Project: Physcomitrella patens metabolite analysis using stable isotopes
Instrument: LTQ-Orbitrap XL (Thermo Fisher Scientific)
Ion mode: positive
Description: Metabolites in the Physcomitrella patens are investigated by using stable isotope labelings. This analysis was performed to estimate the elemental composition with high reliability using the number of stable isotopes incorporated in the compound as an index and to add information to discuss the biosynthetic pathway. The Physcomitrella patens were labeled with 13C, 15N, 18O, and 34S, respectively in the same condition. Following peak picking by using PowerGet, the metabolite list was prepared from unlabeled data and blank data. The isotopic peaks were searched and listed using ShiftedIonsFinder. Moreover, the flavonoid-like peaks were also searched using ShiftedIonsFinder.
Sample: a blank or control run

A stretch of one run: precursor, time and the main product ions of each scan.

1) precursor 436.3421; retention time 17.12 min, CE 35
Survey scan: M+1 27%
391.030|100

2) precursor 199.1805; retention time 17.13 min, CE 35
72.041|4, 74.098|71, 99.983|30, 117.158|9, 153.079|4, 157.950|100, 181.061|23

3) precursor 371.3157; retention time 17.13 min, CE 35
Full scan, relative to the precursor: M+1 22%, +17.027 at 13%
110.988|13, 129.062|42, 147.031|77, 240.779|36, 258.895|100, 329.925|4, 353.153|11, 354.250|4, 355.117|46

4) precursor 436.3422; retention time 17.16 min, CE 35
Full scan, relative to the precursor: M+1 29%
390.924|100

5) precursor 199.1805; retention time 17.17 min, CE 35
100.088|22, 117.109|7, 153.018|5, 158.083|100, 163.170|5, 181.045|18

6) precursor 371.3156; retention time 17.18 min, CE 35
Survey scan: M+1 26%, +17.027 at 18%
111.113|11, 129.069|47, 147.080|49, 240.191|6, 240.879|28, 258.999|100, 324.975|5, 329.766|7, 352.988|8, 355.027|37

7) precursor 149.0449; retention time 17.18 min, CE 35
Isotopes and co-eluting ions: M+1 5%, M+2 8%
107.090|5, 121.081|6, 132.979|100

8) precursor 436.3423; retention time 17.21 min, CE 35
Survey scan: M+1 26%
390.365|9, 391.077|100

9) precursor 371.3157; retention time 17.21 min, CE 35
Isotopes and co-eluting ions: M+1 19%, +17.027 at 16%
111.090|13, 129.004|53, 146.947|76, 240.291|5, 241.007|24, 259.025|100, 311.296|8, 325.128|6, 329.915|11, 334.936|10, 353.229|13, 355.211|46

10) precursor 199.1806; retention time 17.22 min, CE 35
74.068|64, 157.954|100, 181.071|20

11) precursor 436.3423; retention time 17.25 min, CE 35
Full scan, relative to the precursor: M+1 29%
391.006|100

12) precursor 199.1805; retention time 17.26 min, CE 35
74.057|94, 100.132|29, 127.046|5, 139.176|4, 153.081|5, 158.126|100, 162.984|6, 181.181|22, 184.038|5

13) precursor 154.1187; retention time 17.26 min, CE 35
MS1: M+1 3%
69.045|10, 71.012|26, 90.969|13, 91.961|16, 93.975|9, 96.001|8, 108.075|24, 109.008|7, 110.001|100, 113.015|73, 114.140|10, 119.118|16, 122.056|6, 126.116|21, 134.065|12, 142.128|29, 144.945|22

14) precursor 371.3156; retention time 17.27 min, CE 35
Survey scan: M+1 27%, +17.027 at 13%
111.060|16, 129.133|42, 146.949|36, 239.296|5, 241.083|21, 259.065|100, 325.376|5, 326.020|7, 329.899|4, 330.776|4, 352.862|7, 354.997|23

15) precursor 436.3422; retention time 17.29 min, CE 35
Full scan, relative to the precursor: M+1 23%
390.374|15, 391.025|100, 392.079|10

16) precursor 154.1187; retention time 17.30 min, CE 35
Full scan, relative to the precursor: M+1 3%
68.968|10, 90.979|12, 91.938|7, 95.035|6, 98.015|11, 109.950|100, 111.144|9, 113.114|77, 114.054|15, 122.092|6, 125.048|9, 125.984|26, 131.095|8, 131.862|4, 136.096|42, 138.126|5, 143.087|5, 145.043|4

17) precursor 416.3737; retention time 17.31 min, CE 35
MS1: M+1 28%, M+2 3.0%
336.906|4, 353.793|10, 370.082|25, 371.036|100, 374.823|27, 380.058|4, 398.491|13, 400.719|6

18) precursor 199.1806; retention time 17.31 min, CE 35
72.096|4, 74.036|75, 100.034|33, 117.151|7, 158.096|100, 163.185|9, 181.030|25

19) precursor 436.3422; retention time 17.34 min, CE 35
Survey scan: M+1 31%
390.435|15, 391.120|100

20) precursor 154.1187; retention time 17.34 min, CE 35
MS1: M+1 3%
68.913|6, 72.062|6, 91.017|19, 94.107|6, 95.928|8, 110.006|100, 110.863|7, 112.050|16, 113.091|92, 113.977|6, 125.042|12, 126.054|29, 136.111|43, 144.998|4, 145.815|5

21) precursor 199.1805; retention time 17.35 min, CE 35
100.132|22, 139.160|4, 157.970|100, 163.128|8, 181.135|22

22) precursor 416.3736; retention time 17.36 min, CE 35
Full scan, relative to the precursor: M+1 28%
216.134|18, 317.220|6, 328.182|4, 353.201|7, 356.058|10, 370.261|25, 371.142|100, 374.911|17, 380.363|7, 381.197|5, 391.858|6, 397.863|18, 401.765|8

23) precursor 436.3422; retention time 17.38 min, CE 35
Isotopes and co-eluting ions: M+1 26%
390.999|100

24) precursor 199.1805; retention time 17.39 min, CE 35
157.966|100, 163.180|6, 181.073|24

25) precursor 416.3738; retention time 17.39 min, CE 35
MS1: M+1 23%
283.993|10, 314.733|26, 346.423|5, 352.220|6, 356.220|6, 367.249|15, 370.297|88, 371.267|100, 372.081|12, 373.782|5, 374.868|42, 380.917|8, 388.077|7, 391.989|5, 392.830|10, 397.919|14

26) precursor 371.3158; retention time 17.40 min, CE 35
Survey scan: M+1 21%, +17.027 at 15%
111.088|10, 129.017|72, 146.887|53, 240.898|36, 258.939|100, 310.850|5, 311.868|4, 325.229|6, 327.016|5, 329.835|9, 352.838|8, 355.047|35, 356.222|4

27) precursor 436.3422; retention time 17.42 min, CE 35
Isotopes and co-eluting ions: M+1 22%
391.007|100

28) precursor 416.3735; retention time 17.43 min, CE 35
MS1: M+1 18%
242.250|5, 298.282|6, 312.270|6, 334.810|7, 355.798|7, 357.077|5, 359.706|5, 369.707|9, 371.014|100, 374.928|19, 379.848|6, 381.101|4, 397.831|12, 407.728|4, 409.151|5

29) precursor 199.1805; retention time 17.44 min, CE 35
74.088|60, 100.098|20, 157.989|100, 163.102|6, 181.055|17

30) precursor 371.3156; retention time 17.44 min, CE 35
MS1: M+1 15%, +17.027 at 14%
111.047|9, 128.967|38, 147.038|61, 240.272|6, 241.007|49, 258.964|100, 324.920|4, 326.119|6, 329.051|4, 330.005|9, 352.967|13, 355.017|38

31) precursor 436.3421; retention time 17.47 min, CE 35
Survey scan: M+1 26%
390.433|13, 391.105|100

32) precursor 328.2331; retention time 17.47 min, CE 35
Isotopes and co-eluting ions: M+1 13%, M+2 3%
283.179|100

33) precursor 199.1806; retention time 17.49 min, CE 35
74.088|77, 100.116|28, 158.034|100, 163.038|6, 181.136|15

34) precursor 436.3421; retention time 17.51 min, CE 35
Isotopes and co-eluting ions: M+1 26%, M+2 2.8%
390.351|14, 391.139|100

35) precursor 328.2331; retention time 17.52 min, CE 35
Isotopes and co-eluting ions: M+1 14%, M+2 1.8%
283.165|100

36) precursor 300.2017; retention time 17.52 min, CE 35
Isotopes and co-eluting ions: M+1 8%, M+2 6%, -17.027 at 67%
259.002|4, 283.147|100

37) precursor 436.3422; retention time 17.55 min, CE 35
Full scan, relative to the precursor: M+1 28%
390.469|25, 391.118|100

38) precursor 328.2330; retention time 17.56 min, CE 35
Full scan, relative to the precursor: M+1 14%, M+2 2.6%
283.135|100

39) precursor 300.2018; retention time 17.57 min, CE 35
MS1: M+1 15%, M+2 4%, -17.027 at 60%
255.092|4, 258.864|6, 283.267|100

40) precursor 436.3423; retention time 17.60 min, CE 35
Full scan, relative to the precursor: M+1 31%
391.176|100

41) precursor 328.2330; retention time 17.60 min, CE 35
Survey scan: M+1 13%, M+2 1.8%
283.186|100

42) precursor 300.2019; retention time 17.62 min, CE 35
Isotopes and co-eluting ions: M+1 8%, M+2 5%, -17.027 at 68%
255.197|6, 258.840|10, 282.191|7, 283.192|100

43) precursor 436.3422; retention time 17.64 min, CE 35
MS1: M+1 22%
390.441|14, 391.085|100

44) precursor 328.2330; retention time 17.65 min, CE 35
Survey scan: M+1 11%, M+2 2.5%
283.152|100

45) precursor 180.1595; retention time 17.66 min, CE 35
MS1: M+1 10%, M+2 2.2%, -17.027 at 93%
72.090|5, 74.105|6, 90.052|20, 110.107|11, 112.053|14, 121.124|4, 134.144|24, 135.159|10, 137.129|9, 138.006|25, 139.085|100, 149.991|9, 151.094|6, 152.084|71, 162.145|70, 163.032|52, 169.031|11

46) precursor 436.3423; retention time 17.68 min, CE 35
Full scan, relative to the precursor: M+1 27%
390.988|100

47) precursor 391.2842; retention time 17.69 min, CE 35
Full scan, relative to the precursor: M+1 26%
149.084|100, 167.049|25, 260.057|18, 260.956|8, 278.968|39

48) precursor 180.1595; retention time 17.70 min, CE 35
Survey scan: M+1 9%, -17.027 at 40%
59.984|14, 70.003|8, 72.086|13, 88.016|36, 96.073|9, 106.042|15, 108.046|22, 117.999|4, 124.128|9, 133.923|35, 135.156|32, 138.087|64, 139.039|100, 152.192|50, 157.120|12, 163.186|70, 165.181|6

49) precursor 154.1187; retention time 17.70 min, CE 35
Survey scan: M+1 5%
56.987|14, 69.095|7, 70.976|14, 90.999|13, 110.043|82, 111.055|11, 112.143|20, 112.942|100, 113.990|8, 137.156|7

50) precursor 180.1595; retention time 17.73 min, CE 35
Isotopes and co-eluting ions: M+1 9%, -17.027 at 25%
89.984|14, 107.084|10, 112.048|39, 121.051|13, 134.000|15, 136.090|4, 138.145|44, 139.085|62, 151.098|11, 152.099|36, 157.010|8, 160.123|8, 162.128|100, 171.144|7

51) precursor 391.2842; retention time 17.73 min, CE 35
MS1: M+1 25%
148.987|100, 167.082|26, 260.105|9, 260.776|9, 278.895|40

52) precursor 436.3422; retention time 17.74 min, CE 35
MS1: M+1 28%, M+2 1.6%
390.366|14, 391.005|100

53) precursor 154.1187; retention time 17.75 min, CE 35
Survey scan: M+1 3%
71.072|21, 84.059|6, 90.913|9, 92.054|7, 94.062|9, 94.890|5, 97.062|4, 109.958|83, 111.110|6, 112.103|35, 113.018|100, 113.925|7, 126.136|25, 136.081|52, 138.124|8, 140.088|9, 142.041|14

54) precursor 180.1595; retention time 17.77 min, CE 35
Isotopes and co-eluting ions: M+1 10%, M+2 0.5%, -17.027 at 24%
54.986|6, 70.046|5, 90.094|9, 98.057|5, 98.949|7, 134.069|8, 138.035|52, 139.069|53, 141.159|7, 159.974|13, 162.186|66, 163.151|100

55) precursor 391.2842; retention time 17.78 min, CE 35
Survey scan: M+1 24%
149.126|100, 167.045|22, 259.781|7, 279.125|25

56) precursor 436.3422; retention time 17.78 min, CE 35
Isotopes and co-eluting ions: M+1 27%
390.159|5, 391.067|100

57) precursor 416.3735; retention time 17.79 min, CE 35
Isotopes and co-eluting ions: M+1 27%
259.120|10, 323.814|4, 363.113|8, 369.954|10, 371.159|100, 372.925|8, 374.912|8, 383.045|4, 398.140|8

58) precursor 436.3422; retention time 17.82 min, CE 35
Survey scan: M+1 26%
390.996|100

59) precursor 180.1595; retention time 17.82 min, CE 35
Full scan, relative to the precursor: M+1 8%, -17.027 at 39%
80.076|7, 88.093|33, 90.049|8, 98.045|16, 106.039|8, 106.944|4, 107.996|18, 111.986|38, 133.008|13, 135.984|10, 138.004|51, 138.934|64, 144.047|7, 152.072|43, 154.197|8, 162.123|100, 163.126|74, 166.139|6

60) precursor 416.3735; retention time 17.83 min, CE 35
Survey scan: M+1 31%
324.884|12, 342.909|9, 353.159|4, 357.957|6, 370.211|12, 371.149|100, 375.058|10, 381.094|5, 397.931|22

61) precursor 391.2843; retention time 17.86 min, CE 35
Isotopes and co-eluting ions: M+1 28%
149.015|100, 167.044|24, 260.151|7, 260.876|7, 279.031|46

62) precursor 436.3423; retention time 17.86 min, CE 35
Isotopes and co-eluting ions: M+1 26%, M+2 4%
390.212|10, 391.062|100

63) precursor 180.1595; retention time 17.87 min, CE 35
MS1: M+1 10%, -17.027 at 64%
70.064|7, 88.067|23, 89.973|23, 108.054|16, 116.029|5, 118.076|9, 121.949|19, 131.897|12, 133.098|7, 134.116|27, 139.048|100, 139.892|10, 152.183|36, 157.189|11, 162.067|79, 163.133|53, 167.852|9, 174.058|5

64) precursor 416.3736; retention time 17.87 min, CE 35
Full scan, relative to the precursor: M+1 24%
182.944|4, 293.147|7, 312.054|5, 354.051|6, 371.294|100, 374.801|25, 379.987|7, 387.983|5, 392.842|6, 395.777|5, 398.392|5, 399.114|9

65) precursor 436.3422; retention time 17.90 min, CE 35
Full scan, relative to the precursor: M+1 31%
390.346|18, 391.108|100

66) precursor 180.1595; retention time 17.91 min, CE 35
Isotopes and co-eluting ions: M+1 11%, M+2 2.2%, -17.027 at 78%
58.029|10, 80.086|11, 90.052|32, 107.970|8, 108.872|11, 112.075|47, 120.105|13, 135.089|21, 137.133|12, 139.117|100, 147.963|11, 152.023|42, 160.049|25, 162.048|96, 163.130|64, 165.075|18, 166.822|10, 169.959|9

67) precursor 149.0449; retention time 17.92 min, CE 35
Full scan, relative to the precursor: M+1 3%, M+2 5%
121.099|8, 133.062|100

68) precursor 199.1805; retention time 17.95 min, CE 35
100.126|21, 153.162|5, 157.994|100, 181.063|19

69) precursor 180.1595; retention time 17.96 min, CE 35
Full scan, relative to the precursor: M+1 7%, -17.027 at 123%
80.991|12, 88.007|14, 108.070|27, 110.063|8, 112.123|36, 133.915|9, 136.056|7, 138.120|43, 138.995|100, 148.023|6, 152.027|41, 156.999|6, 158.069|5, 159.086|7, 162.156|85, 163.117|80, 164.999|12, 167.971|9

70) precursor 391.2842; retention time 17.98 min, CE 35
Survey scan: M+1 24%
149.057|100, 166.955|23, 260.086|8, 260.764|14, 278.944|39

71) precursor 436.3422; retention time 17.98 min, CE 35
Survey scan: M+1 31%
390.962|100

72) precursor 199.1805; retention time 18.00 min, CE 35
74.029|83, 100.087|30, 117.044|7, 157.990|100, 181.148|17

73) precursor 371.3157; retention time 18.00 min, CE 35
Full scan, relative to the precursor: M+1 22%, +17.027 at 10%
111.030|8, 129.040|35, 147.031|59, 240.249|7, 240.865|34, 259.057|100, 324.834|4, 330.047|7, 335.019|9, 353.001|21, 354.135|4, 355.217|32

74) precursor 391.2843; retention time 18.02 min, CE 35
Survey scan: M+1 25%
149.039|100, 167.041|21, 259.974|10, 260.706|9, 278.922|36
